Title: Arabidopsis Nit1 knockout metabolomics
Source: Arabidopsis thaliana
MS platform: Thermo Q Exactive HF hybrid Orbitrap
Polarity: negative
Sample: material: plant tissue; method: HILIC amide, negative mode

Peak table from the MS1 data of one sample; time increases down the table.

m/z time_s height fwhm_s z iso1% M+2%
242.052 461 8.7e5 2 - - -
360.115 461 6.3e5 2 - - -
244.029 461 5.5e5 1 - - -
215.032 461 4.0e5 2 - - -
167.017 461 2.6e5 2 - - -
91.002 462 1.9e6 16 - - -
253.093 462 2.3e5 3 - - -
97.011 462 2.4e6 3 1 2 -
209.066 462 1.9e6 3 1 9 -
299.099 462 5.9e5 3 1 14 -
316.089 462 5.4e5 2 - - -
315.094 462 4.1e5 2 - - -
359.120 462 3.0e5 2 - - -
254.015 462 2.8e6 2 1 6 -
245.043 462 2.6e6 2 1 7 33
302.073 462 2.4e6 3 1 10 -
146.965 462 2.1e6 3 - - -
129.990 462 1.9e6 2 - - -
119.034 462 1.3e6 2 1 5 -
89.023 462 1.0e6 5 - - -
218.049 462 5.6e5 2 - - -
174.022 462 5.1e5 2 - - -
236.005 462 4.7e5 2 - - -
114.001 462 4.6e5 2 - - -
226.996 462 4.4e5 3 - - -
132.995 462 3.1e5 2 - - -
191.035 462 2.8e5 2 - - -
275.054 462 2.5e5 2 - - -
149.025 462 2.3e5 2 - - -
232.065 462 2.3e5 2 - - -
139.021 463 4.0e5 3 - - -
248.060 463 2.6e5 3 - - -
132.867 463 2.6e5 3 - - -
202.018 463 2.2e6 2 1 5 -
309.119 463 6.0e5 7 1 14 -
273.044 463 3.4e5 2 - - -
132.066 463 3.0e5 4 - - -
382.101 463 2.2e5 2 - - -
133.040 464 5.7e5 2 - - -
103.002 464 3.2e5 2 - - -
309.047 464 2.7e5 5 - - -
133.007 464 6.1e5 3 - - -
133.005 464 2.9e5 3 - - -
215.019 465 3.5e5 4 1 6 -
154.998 465 4.7e5 4 - - -
260.024 465 3.5e5 2 - - -
277.020 465 2.3e5 4 - - -
112.987 465 2.2e5 4 - - -
175.035 466 3.3e5 2 - - -
217.992 467 2.2e6 19 1 4 2
289.018 467 1.3e6 13 1 9 2
133.007 467 7.4e5 6 - - -
132.986 467 7.4e5 11 - - -
199.024 467 2.2e5 2 - - -
101.023 467 6.6e5 16 - - -
133.040 468 5.8e5 6 - - -
159.040 468 3.0e5 2 - - -
130.050 468 1.5e6 2 1 6 -
88.039 468 3.3e5 3 - - -
128.034 468 2.6e6 3 - - -
519.082 468 2.5e5 3 - - -
147.029 469 1.5e6 8 - - -
161.045 469 1.4e6 6 1 8 -
119.034 469 1.1e6 5 1 2 -
132.984 469 6.2e5 3 - - -
205.035 469 5.6e5 5 1 10 -
225.017 469 2.5e5 2 - - -
331.948 469 2.2e5 15 1 23 -
130.050 470 5.4e5 3 - - -
162.022 470 4.7e5 3 - - -
270.099 470 3.5e5 2 - - -
105.018 470 3.5e5 3 - - -
314.088 470 5.2e5 2 1 14 -
128.034 471 2.0e6 2 - - -
435.135 471 6.2e5 3 1 23 -
269.070 471 2.2e5 11 - - -
91.002 471 1.9e6 7 - - -
146.965 471 1.4e6 9 - - -
119.034 471 5.9e5 3 - - -
339.072 471 3.2e5 2 - - -
225.004 472 2.2e6 12 1 9 -
191.055 472 1.1e6 10 - - -
174.040 472 3.5e5 4 - - -
173.008 473 8.8e5 3 1 9 -
133.040 473 4.5e5 3 - - -
353.099 473 3.4e5 3 1 21 -
594.169 473 3.2e5 3 1 33 -
128.034 473 2.0e6 3 - - -
71.012 473 6.9e5 2 - - -
506.152 473 2.9e5 2 1 18 -
523.142 473 2.4e5 2 1 22 -
337.078 474 4.3e5 3 - - -
245.114 474 2.2e5 3 - - -
365.070 477 2.3e5 3 - - -
340.052 477 3.1e6 2 1 12 -
128.034 477 2.2e6 6 - - -
88.039 477 6.1e5 2 - - -
411.079 477 3.9e5 2 - - -
308.992 477 2.6e5 5 - - -
487.131 477 2.2e5 2 - - -
130.050 478 6.3e5 1 - - -
252.055 478 2.2e5 4 - - -
201.068 478 2.2e5 2 - - -
133.436 478 2.1e5 6 - - -
295.067 478 2.1e5 2 - - -
71.012 478 2.2e6 4 1 4 -
130.050 478 1.9e6 2 1 6 -
91.058 478 1.1e6 3 - - -
72.992 478 8.7e5 5 - - -
105.018 478 5.1e5 3 - - -
277.055 478 3.4e5 6 - - -
131.159 478 3.2e5 3 - - -
117.018 478 3.2e5 6 - - -
129.975 478 2.7e5 4 - - -
154.998 478 2.3e5 2 - - -
89.023 479 2.3e6 4 - - -
146.965 479 2.2e6 4 - - -
287.052 479 2.2e6 2 1 9 -
163.060 479 1.9e6 3 - - -
207.051 479 1.2e6 4 1 12 24
294.045 479 8.4e5 14 - - -
111.019 479 6.8e5 2 - - -
163.024 479 6.0e5 6 - - -
175.060 479 5.7e5 4 - - -
179.001 479 4.6e5 5 - - -
254.015 479 4.0e5 4 - - -
419.141 479 3.0e5 5 - - -
679.171 479 4.8e5 3 2 60 -
220.007 479 2.8e5 6 - - -
132.985 480 1.3e6 6 - - -
128.034 481 2.2e6 6 - - -
365.070 481 2.9e5 5 - - -
346.099 483 1.7e6 2 1 11 -
283.104 483 1.5e6 2 1 12 -
159.077 483 4.9e5 3 - - -
493.178 483 4.9e5 3 1 22 -
452.054 483 3.6e6 2 1 17 9
435.064 483 2.4e6 3 1 15 7
329.109 483 1.9e6 2 1 14 -
599.133 483 1.5e6 3 1 23 9
523.080 483 8.6e5 3 1 16 -
581.086 483 5.9e5 3 1 21 11
425.035 483 5.9e5 2 - - -
389.059 483 5.6e5 3 1 13 -
427.031 483 2.3e5 2 - - -
91.002 484 1.9e6 9 - - -
129.018 484 6.4e5 2 - - -
501.051 484 2.1e5 3 - - -
302.073 484 3.0e6 3 1 11 6
239.077 484 1.6e6 3 1 9 -
210.007 484 1.5e6 3 1 7 -
112.984 484 7.1e5 6 - - -
89.023 485 1.2e6 6 - - -
449.152 485 1.1e6 3 1 16 -
101.023 485 9.0e5 10 1 5 -
275.054 485 5.2e5 3 - - -
131.034 485 2.5e5 3 - - -
431.105 485 2.2e5 3 - - -
133.042 485 8.3e5 2 - - -
132.986 485 6.4e5 5 - - -
351.070 485 2.6e5 2 - - -
113.023 485 2.5e5 4 - - -
405.125 485 2.1e5 3 - - -
160.061 485 2.1e5 2 - - -
91.002 486 2.0e6 2 - - -
551.109 486 2.5e5 3 - - -
331.948 486 2.3e5 3 - - -
353.055 486 2.0e5 3 - - -
146.965 486 1.3e6 4 - - -
133.017 487 2.1e6 4 - - -
133.020 487 8.8e5 5 - - -
132.984 488 1.3e6 3 - - -
173.092 488 8.7e5 3 - - -
275.065 488 4.2e5 3 - - -
74.023 488 2.6e6 3 - - -
259.091 488 1.6e6 3 1 10 -
110.984 488 9.6e5 4 - - -
203.028 488 9.5e5 5 - - -
204.087 488 6.8e5 3 - - -
72.008 488 5.2e5 3 - - -
195.962 488 3.0e5 5 - - -
119.047 488 2.6e5 3 - - -
252.026 488 2.2e5 4 - - -
179.055 489 2.7e6 5 1 7 -
146.965 489 2.2e6 5 - - -
133.007 489 1.5e6 5 - - -
133.042 489 1.3e6 2 - - -
223.028 489 1.0e6 6 1 9 5
133.008 489 9.9e5 7 - - -
186.038 489 5.1e5 7 - - -
133.436 489 2.9e5 3 - - -
207.014 489 2.8e5 3 - - -
78.958 489 2.6e5 7 - - -
208.061 489 2.2e6 3 - - -
133.019 489 1.3e6 7 - - -
129.018 489 1.1e6 7 - - -
132.986 489 1.1e6 2 - - -
72.992 489 9.4e5 4 - - -
189.003 489 4.1e5 2 - - -
325.057 489 3.6e5 4 - - -
308.992 489 3.4e5 4 - - -
132.592 489 3.3e5 3 - - -
230.043 489 3.1e5 3 - - -
148.032 489 2.8e5 7 - - -
304.034 489 2.7e5 2 - - -
203.103 489 2.4e5 2 - - -
133.040 489 9.8e5 10 - - -
568.084 489 3.1e5 2 - - -
274.055 489 2.4e5 6 - - -
332.084 489 2.2e5 3 - - -
161.045 490 1.7e6 3 1 7 -
119.034 490 1.7e6 2 1 3 -
182.056 490 3.6e5 2 - - -
138.970 490 2.6e5 2 - - -
91.003 491 1.7e6 2 - - -
289.018 491 4.2e5 8 - - -
91.003 493 1.7e6 3 - - -
116.034 493 1.4e6 3 1 7 -
231.098 493 7.5e5 3 1 12 -
132.066 493 2.8e5 3 - - -
122.024 494 3.3e5 2 - - -
256.083 495 9.1e5 2 1 14 -
300.073 495 1.3e6 2 1 13 7
271.069 495 6.1e5 3 1 9 -
317.063 495 3.8e5 3 - - -
273.073 495 3.0e5 3 - - -
128.034 496 2.2e6 12 - - -
255.054 496 8.3e5 5 1 10 4
353.036 496 8.3e5 6 1 14 -
335.026 496 5.3e5 3 1 15 -
227.936 496 4.0e5 10 - - -
331.948 496 3.0e5 8 1 19 -
250.018 496 2.3e5 9 - - -
146.965 496 1.9e6 3 - - -
308.992 496 4.2e5 2 - - -
248.922 496 2.5e5 6 - - -
173.092 496 5.0e5 3 - - -
118.050 497 1.6e6 4 - - -
243.062 497 3.9e5 5 - - -
453.102 497 3.6e5 6 - - -
245.114 498 2.8e5 2 - - -
133.022 498 2.5e5 5 - - -
311.044 499 2.5e6 5 1 11 9
135.029 499 1.8e6 6 - - -
187.941 499 1.6e6 6 - - -
133.008 499 1.2e6 4 - - -
160.061 499 1.1e6 5 - - -
89.023 499 1.1e6 7 - - -
133.007 499 1.0e6 7 - - -
61.986 499 8.6e5 2 - - -
455.102 499 8.3e5 5 1 20 -
729.232 499 7.0e5 2 - - -
491.162 499 6.2e5 2 - - -
460.167 499 6.1e5 2 - - -
97.029 499 3.2e5 2 - - -
513.146 499 3.1e5 7 - - -
229.937 499 2.9e5 6 - - -
118.783 499 2.9e5 2 - - -
505.177 499 2.8e5 2 - - -
607.174 499 2.7e5 3 - - -
303.120 499 2.7e5 2 - - -
325.057 499 2.4e5 7 - - -
489.146 499 2.3e5 4 - - -
133.026 499 2.1e5 2 - - -
134.019 499 2.1e5 4 - - -
96.778 499 2.4e6 2 - - -
477.149 499 2.4e6 2 1 23 -
533.136 499 1.9e6 6 1 20 -
583.129 499 1.6e6 3 1 20 -
133.019 499 1.3e6 5 - - -
96.780 499 1.2e6 2 - - -
549.168 499 1.2e6 4 1 27 -
133.041 499 1.2e6 4 - - -
241.012 499 1.2e6 3 - - -
101.026 499 1.0e6 2 - - -
281.088 499 9.8e5 3 - - -
521.173 499 8.5e5 2 1 13 -
85.277 499 8.5e5 2 - - -
623.204 499 8.3e5 2 1 10 -
132.984 499 7.4e5 3 - - -
232.931 499 6.2e5 5 1 14 -
431.104 499 5.9e5 4 - - -
546.168 499 5.4e5 3 - - -
101.028 499 5.3e5 2 - - -
85.279 499 4.7e5 2 - - -
75.914 499 4.0e5 2 - - -
439.086 499 3.2e5 7 - - -
321.083 499 3.0e5 8 - - -
515.162 499 2.8e5 3 - - -
663.200 499 2.6e5 3 - - -
101.025 499 2.2e5 3 - - -
133.042 500 7.2e5 3 - - -
502.178 501 4.8e5 2 - - -
132.987 501 4.0e5 7 - - -
131.034 501 2.3e5 10 - - -
566.173 501 3.6e6 3 1 24 5
588.155 501 6.9e5 3 1 23 -
192.069 502 5.6e5 2 - - -
352.065 503 6.9e5 3 1 10 9
261.073 503 2.2e5 3 - - -
128.034 504 2.2e6 6 - - -
538.178 504 1.3e6 2 1 24 -
447.136 504 1.1e6 2 1 16 -
129.018 504 9.7e5 4 1 6 -
349.091 504 8.3e5 2 1 13 33
505.142 504 6.5e5 2 1 21 -
479.162 504 5.1e5 2 1 17 -
523.189 504 4.9e5 2 1 25 -
427.107 504 3.1e5 3 - - -
560.160 504 2.9e5 2 1 18 -
246.038 504 2.8e5 5 - - -
129.975 504 2.4e5 5 - - -
112.984 504 5.7e5 5 - - -
189.087 504 1.2e6 3 1 7 -
213.078 504 3.6e5 12 - - -
146.965 505 1.3e6 4 - - -
217.992 505 1.0e6 3 1 5 -
289.018 505 2.1e5 3 - - -
203.103 506 5.1e5 3 1 11 -
164.038 506 4.7e5 3 - - -
89.023 507 7.9e5 6 - - -
330.021 507 4.0e5 2 - - -
146.057 507 3.3e5 1 - - -
587.160 507 1.2e6 4 1 22 -
237.062 507 6.5e5 4 - - -
513.076 507 2.7e5 2 - - -
144.580 508 3.7e5 4 - - -
240.424 508 2.4e5 2 - - -
249.796 508 2.3e5 2 - - -
145.541 508 2.3e5 2 - - -
459.183 508 2.1e5 3 - - -
61.260 508 2.7e6 3 - - -
61.261 508 1.5e6 3 - - -
502.147 508 1.1e6 3 - - -
78.958 508 1.0e6 3 - - -
152.995 508 6.9e5 3 - - -
142.950 508 5.8e5 3 - - -
171.005 508 5.4e5 2 - - -
413.095 508 5.3e5 3 - - -
175.060 508 4.3e5 4 - - -
559.165 508 4.0e5 3 - - -
173.008 508 3.8e5 4 - - -
84.044 508 3.1e5 3 - - -
457.168 508 2.7e5 3 - - -
135.029 509 2.6e6 4 1 5 -
71.012 509 2.2e6 3 - - -
89.023 509 2.1e6 2 - - -
109.040 509 1.6e6 3 - - -
101.071 509 1.2e6 3 - - -
242.080 509 1.1e6 3 - - -
105.018 509 8.9e5 2 - - -
149.086 509 8.5e5 3 - - -
208.057 509 8.3e5 3 - - -
487.178 509 7.1e5 3 - - -
147.218 509 6.4e5 2 - - -
213.049 509 6.3e5 5 - - -
78.956 509 4.0e5 3 - - -
134.907 509 3.7e5 3 - - -
72.992 509 8.6e5 3 - - -
125.035 509 8.0e5 3 - - -
163.024 509 4.7e5 4 - - -
313.113 509 2.4e6 4 1 12 -
187.072 509 5.9e5 3 - - -
100.932 509 5.6e5 12 - - -
329.087 509 4.9e5 3 - - -
513.146 509 4.1e5 3 - - -
202.035 509 3.2e5 6 - - -
319.091 510 6.6e5 4 - - -
515.138 510 3.9e5 2 - - -
84.269 510 1.1e6 3 - - -
132.984 510 9.8e5 5 - - -
230.039 510 7.8e5 2 - - -
583.129 510 5.9e5 2 - - -
84.271 510 5.5e5 2 - - -
343.995 510 5.2e5 5 - - -
473.074 510 4.2e5 2 - - -
219.014 510 2.2e5 2 - - -
241.012 511 7.5e5 3 - - -
421.098 512 2.1e6 3 1 12 -
403.078 512 1.4e6 3 1 10 -
417.067 512 5.5e5 2 - - -
432.150 512 2.7e5 2 - - -
403.011 512 2.1e5 1 - - -
72.008 513 2.0e6 3 - - -
373.084 513 1.3e6 3 1 5 -
158.020 513 5.1e5 3 - - -
343.099 513 4.2e5 4 - - -
254.991 513 3.9e5 3 - - -
176.044 513 3.8e5 3 - - -
75.007 513 3.2e5 8 - - -
341.095 513 2.2e5 2 - - -
131.158 513 2.1e5 8 - - -
74.023 513 3.2e6 3 1 1 -
238.043 513 1.9e6 3 - - -
129.018 513 1.8e6 7 - - -
209.030 513 1.2e6 5 - - -
115.014 513 9.8e5 3 - - -
235.046 513 9.2e5 5 - - -
385.122 513 5.3e5 3 - - -
302.072 513 5.1e5 2 - - -
